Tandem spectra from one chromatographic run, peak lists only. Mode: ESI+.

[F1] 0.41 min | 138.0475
high, over 25%: 110.0346 119.0351. mid, 5 to 25%: 82.0401 92.0254 94.0396 111.0377 120.0210 138.0471. low, up to 5%: 91.0537 107.0463.

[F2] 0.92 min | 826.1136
high, over 25%: 188.0705 622.0284. mid, 5 to 25%: 203.0518 205.0965 623.0312. low, up to 5%: 189.0736 624.0255 644.0107.

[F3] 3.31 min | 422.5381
high, over 25%: 131.0011 149.0133. mid, 5 to 25%: 167.0173 307.4962 317.4969.

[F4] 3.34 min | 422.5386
high, over 25%: 131.0009 149.0115 167.0219. mid, 5 to 25%: 278.0844.

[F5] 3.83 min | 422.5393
high, over 25%: 131.0002 149.0140 167.0209. mid, 5 to 25%: 112.9882 129.1029.

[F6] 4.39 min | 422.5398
high, over 25%: 131.0007 149.0114 167.0244 393.9731. mid, 5 to 25%: 377.0198 386.0199 411.9809.

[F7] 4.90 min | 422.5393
high, over 25%: 98.9749 131.0003 149.0115 167.0204. mid, 5 to 25%: 152.9982.

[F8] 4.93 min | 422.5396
high, over 25%: 131.0014 149.0107 167.0220. mid, 5 to 25%: 223.0505.

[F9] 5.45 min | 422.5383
high, over 25%: 131.0015 149.0121 167.0224. mid, 5 to 25%: 150.0162.

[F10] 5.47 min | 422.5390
high, over 25%: 131.0008 149.0111 167.0203. mid, 5 to 25%: 393.9672.

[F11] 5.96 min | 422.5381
high, over 25%: 131.0013 149.0135 167.0231. mid, 5 to 25%: 393.9723.

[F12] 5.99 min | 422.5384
high, over 25%: 131.0007 149.0117. mid, 5 to 25%: 98.9774 167.0198 289.9352.

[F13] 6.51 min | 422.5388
high, over 25%: 131.0033 149.0121 167.0240. mid, 5 to 25%: 331.9448.

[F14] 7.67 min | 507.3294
high, over 25%: 507.3303. mid, 5 to 25%: 184.0729 367.1943 367.3215 478.3261.

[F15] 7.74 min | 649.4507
high, over 25%: 184.0727 649.4496. mid, 5 to 25%: 337.1026. low, up to 5%: 338.1092 646.4268 647.4132.

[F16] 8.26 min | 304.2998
high, over 25%: 304.2982. mid, 5 to 25%: 80.0497.

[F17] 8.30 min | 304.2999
high, over 25%: 304.3001. mid, 5 to 25%: 80.0487.

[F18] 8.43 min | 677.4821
high, over 25%: 677.4813. mid, 5 to 25%: 184.0727. low, up to 5%: 337.1017 365.1407.

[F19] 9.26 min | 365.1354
high, over 25%: 184.0734 264.2693. mid, 5 to 25%: 95.0820 124.9989 147.1171 149.0221 159.1192 265.2700 365.1364. low, up to 5%: 82.0686 86.0971 185.0704.

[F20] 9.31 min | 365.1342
high, over 25%: 184.0731 264.2688. mid, 5 to 25%: 86.0975 124.9993 185.0777 265.2733 365.1317. low, up to 5%: 104.1059.

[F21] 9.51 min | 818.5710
high, over 25%: 184.0732 196.0722. mid, 5 to 25%: 146.9811 185.0766 816.5904 818.5706. low, up to 5%: 98.0976 197.0777 645.4882 646.4863 756.5172 769.4778 806.5709 807.5688 814.5657 815.5723.

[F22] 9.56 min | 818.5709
high, over 25%: 184.0728 196.0732. mid, 5 to 25%: 185.0770 818.5733. low, up to 5%: 98.0946 146.9809 184.0343 197.0782 645.4833 756.4992 757.4987 758.5114 769.4789 806.5725 815.5679 816.5848.

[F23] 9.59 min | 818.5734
high, over 25%: 184.0727 196.0729. mid, 5 to 25%: 146.9805 185.0774 757.5103 816.5732 818.5728. low, up to 5%: 98.0965 186.0760 197.0749 385.2721 645.4882 756.5103 758.5173 769.4717 815.5693.

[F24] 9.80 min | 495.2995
high, over 25%: 495.2994. low, up to 5%: 492.5428.

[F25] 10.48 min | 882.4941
high, over 25%: 305.9800 882.4941. mid, 5 to 25%: 184.0744 306.9791 627.5316. low, up to 5%: 283.0180 283.9977 284.9979 303.9847 307.9836 341.3099 577.5210 578.5254 880.5025.

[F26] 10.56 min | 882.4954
high, over 25%: 305.9801 882.4922. mid, 5 to 25%: 184.0736 283.9978 303.9848 306.9783 307.9813 627.5309. low, up to 5%: 104.1069 341.3045 577.5198 578.5181 880.4990.

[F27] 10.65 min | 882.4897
high, over 25%: 305.9800 882.4916. mid, 5 to 25%: 184.0731 303.9838 306.9797 577.5211. low, up to 5%: 104.1070 307.9841 578.5146 626.2471 627.5317 880.5022.

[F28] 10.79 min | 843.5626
high, over 25%: 843.5546. mid, 5 to 25%: 184.0724 782.5593. low, up to 5%: 87.0456 146.9836 200.1264 258.1584 399.2368 417.2442 475.2396 475.2886 533.3229 577.5156 591.3724 599.4983 649.4094 723.4879 783.4922 783.5514 820.5557 841.0872 841.5878.

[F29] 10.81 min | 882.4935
high, over 25%: 305.9809 882.4918. mid, 5 to 25%: 303.9855 306.9820. low, up to 5%: 104.1061 184.0719 283.0182 307.9818 577.5147 578.5213 627.5443.

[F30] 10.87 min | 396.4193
high, over 25%: 396.4194. mid, 5 to 25%: 144.1385.

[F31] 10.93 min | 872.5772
high, over 25%: 872.5762. mid, 5 to 25%: 200.1190. low, up to 5%: 87.0446 175.1321 203.1285 305.9796 341.1990 359.2055 417.2516 475.2890 533.3284 577.5269 591.3707 649.4086 707.4560 708.4575 765.4929 766.5039 870.0970 870.6029.

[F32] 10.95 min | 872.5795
high, over 25%: 872.5771. low, up to 5%: 87.0439 99.0799 157.1165 200.1222 229.1419 417.2456 475.2854 476.2893 533.3265 591.3719 601.5281 649.4118 650.4213 765.4999 824.5255 870.1017.

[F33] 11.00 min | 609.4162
high, over 25%: 609.4136. mid, 5 to 25%: 282.2783 282.3154 467.3133.

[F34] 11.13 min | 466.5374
high, over 25%: 466.5337. low, up to 5%: 115.9651.

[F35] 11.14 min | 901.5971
high, over 25%: 901.5957. low, up to 5%: 87.0449 99.0823 115.0764 157.1203 184.0748 190.8974 200.1205 359.2065 417.2434 533.3328 591.3653 649.4144 650.4152 707.4518 708.4683 765.4962 823.5392 824.5379 899.6313.

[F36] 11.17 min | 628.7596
high, over 25%: 628.7582. low, up to 5%: 313.1923 319.2238 505.3354 585.5297.

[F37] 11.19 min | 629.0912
high, over 25%: 629.0944. low, up to 5%: 351.2296 447.3038 563.3676 621.4167.

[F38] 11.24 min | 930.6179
high, over 25%: 184.0730 930.6180. mid, 5 to 25%: 200.1200 305.9802 591.3677 760.5873 761.5928 783.5777. low, up to 5%: 99.0791 115.0717 146.9800 157.1218 185.0733 447.2901 475.2881 533.3410 599.5025 649.4166 650.4095 707.4588 782.5863 823.5411 882.4894 928.1429.

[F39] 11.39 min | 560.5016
high, over 25%: 560.5030. low, up to 5%: 337.1053.

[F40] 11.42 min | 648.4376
high, over 25%: 264.2687 648.4417. mid, 5 to 25%: 252.2686 265.2710 282.2816 283.2841 337.1064 632.6400 633.6382. low, up to 5%: 368.3953 447.2896 505.3247 602.6384.

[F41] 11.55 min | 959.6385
high, over 25%: 959.6395. mid, 5 to 25%: 707.4503 823.5509 881.5759 957.6686. low, up to 5%: 203.1277 649.4010.

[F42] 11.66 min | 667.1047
high, over 25%: 667.1046. low, up to 5%: 134.9998 157.1217 311.2997 510.3261 533.3231 591.3677 592.3730.

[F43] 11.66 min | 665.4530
high, over 25%: 417.2459 452.2831 452.7864 475.2897 481.3071 510.3313 531.3246 621.4221 649.4062 651.4379 651.7734 652.1060.

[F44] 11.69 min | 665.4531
high, over 25%: 99.0779 135.0017 158.9615 313.1961 438.2885 447.3023 448.3071 452.2886 475.2881 481.3108 525.3494 533.3290 621.4264 651.4302 651.7694 652.1046 652.4505 663.4650.

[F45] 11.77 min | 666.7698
high, over 25%: 666.7693. mid, 5 to 25%: 351.2274 423.2663 438.2903 438.7984 439.2086 447.2938 495.2702 505.3371 551.3334 552.3345 591.3663 607.3994 649.4204.

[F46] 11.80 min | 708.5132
high, over 25%: 495.2669 551.3279 552.3302 607.3914 608.3937 663.4547 664.4575. mid, 5 to 25%: 203.0538 439.2085 496.2703 553.3290 609.4012 665.4645 708.5067. low, up to 5%: 383.1404 440.2043 705.4591 705.7974.

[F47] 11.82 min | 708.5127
high, over 25%: 495.2664 551.3295 552.3341 607.3911 608.3929 663.4546 664.4589. mid, 5 to 25%: 439.2073 496.2703 553.3342 609.3947 665.4608. low, up to 5%: 135.0009 203.0517 440.2002 497.2749 551.2089 607.2856 610.3911 664.3588 705.4548 705.7937 706.1371 706.4869 708.5173.

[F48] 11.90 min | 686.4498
high, over 25%: 686.4514. mid, 5 to 25%: 670.7877. low, up to 5%: 135.0020 417.2390 423.2733 452.2859 475.2874 481.3131 510.3250 649.4105 671.1146 683.4432 684.4537.

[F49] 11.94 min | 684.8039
high, over 25%: 99.0789 274.2525 365.2178 417.2438 423.2621 438.2956 451.2825 452.2887 481.3116 533.3302 591.3781 615.4959 670.7732 671.1201 671.4561 672.1172 682.6135.

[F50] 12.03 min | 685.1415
high, over 25%: 117.0928 409.2598 438.7832 447.3007 615.4969 616.4976 671.4389 679.4543 682.6198 683.4131 683.6165.

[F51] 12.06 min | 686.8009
high, over 25%: 686.7992. mid, 5 to 25%: 409.2627 615.4984 616.5051 617.5017. low, up to 5%: 417.2488 438.2853 447.2936 505.3442 671.1146 683.4345 683.6247.

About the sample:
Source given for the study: food metagenome
Acquired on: maXis
Food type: Chicken_thigh_raw
Method: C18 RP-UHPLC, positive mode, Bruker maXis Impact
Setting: food
Extract: ethanol
Material: boneless chicken thigh
Title: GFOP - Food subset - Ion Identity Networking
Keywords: GFOP, Food, FoodOmics, untargeted metabolomics
Accession: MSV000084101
